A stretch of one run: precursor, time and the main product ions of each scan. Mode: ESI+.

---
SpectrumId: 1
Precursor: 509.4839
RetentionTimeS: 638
mzs: [441.299, 442.301, 507.329, 443.299]
intensities: [100, 36, 10, 6]

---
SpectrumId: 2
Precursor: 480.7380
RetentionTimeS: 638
mzs: [441.298, 442.302, 443.303]
intensities: [100, 34, 5]

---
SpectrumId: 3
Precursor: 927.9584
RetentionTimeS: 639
mzs: [441.297, 442.301, 508.580, 509.285, 859.605, 443.304, 510.286, 509.581]
intensities: [100, 33, 20, 12, 8, 7, 5, 5]

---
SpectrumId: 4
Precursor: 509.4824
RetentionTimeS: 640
mzs: [441.297, 442.300, 507.327, 443.302]
intensities: [100, 48, 9, 5]

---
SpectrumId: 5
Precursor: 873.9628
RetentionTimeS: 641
mzs: [457.272, 441.298, 455.313, 442.302, 453.293, 458.276, 593.270, 533.254, 594.274, 454.302]
intensities: [100, 55, 47, 31, 28, 27, 18, 14, 14, 12]

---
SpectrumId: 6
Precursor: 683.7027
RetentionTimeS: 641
mzs: [615.493, 616.496, 617.494, 513.363, 263.126, 293.140, 378.898, 597.378, 441.300, 344.228]
intensities: [100, 81, 76, 65, 55, 53, 53, 49, 45, 45]

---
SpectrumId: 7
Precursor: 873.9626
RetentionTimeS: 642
mzs: [441.297, 457.273, 455.312, 456.314, 442.301, 458.276, 453.298, 454.303, 871.576, 443.303]
intensities: [100, 95, 74, 35, 29, 25, 19, 15, 12, 8]

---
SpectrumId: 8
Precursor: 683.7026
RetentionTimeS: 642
mzs: [615.496, 315.197, 616.507, 275.161, 513.354, 681.377, 420.220, 546.941, 343.224, 613.340]
intensities: [100, 69, 63, 61, 42, 39, 38, 36, 34, 34]

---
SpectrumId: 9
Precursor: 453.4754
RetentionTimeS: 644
mzs: [315.152, 226.259, 315.196, 413.283, 384.196, 329.047, 414.363, 409.477, 251.046, 254.289]
intensities: [100, 81, 81, 79, 77, 74, 74, 69, 68, 68]

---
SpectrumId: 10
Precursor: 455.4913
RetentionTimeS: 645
mzs: [453.297, 315.155, 184.886, 226.953, 453.218, 413.262, 230.256, 195.125, 260.153, 305.178]
intensities: [100, 23, 22, 20, 18, 15, 14, 14, 13, 13]

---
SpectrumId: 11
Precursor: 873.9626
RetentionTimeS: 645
mzs: [455.314, 441.298, 456.316, 442.300, 457.272, 453.296, 458.272, 457.320, 443.306, 871.575]
intensities: [100, 98, 33, 24, 22, 9, 6, 5, 5, 4]

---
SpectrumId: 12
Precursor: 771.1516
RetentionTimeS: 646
mzs: [226.950, 430.911, 441.303, 498.900, 566.886, 216.923, 275.162, 499.929, 243.189, 151.107]
intensities: [100, 38, 27, 21, 21, 16, 16, 15, 15, 14]

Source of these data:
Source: Cyanobacteria
Acquired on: maXis
Preparation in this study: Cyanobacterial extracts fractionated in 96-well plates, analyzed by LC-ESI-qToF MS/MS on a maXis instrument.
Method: LC-ESI-qToF MS/MS, maXis
Project: Cyanobacteria
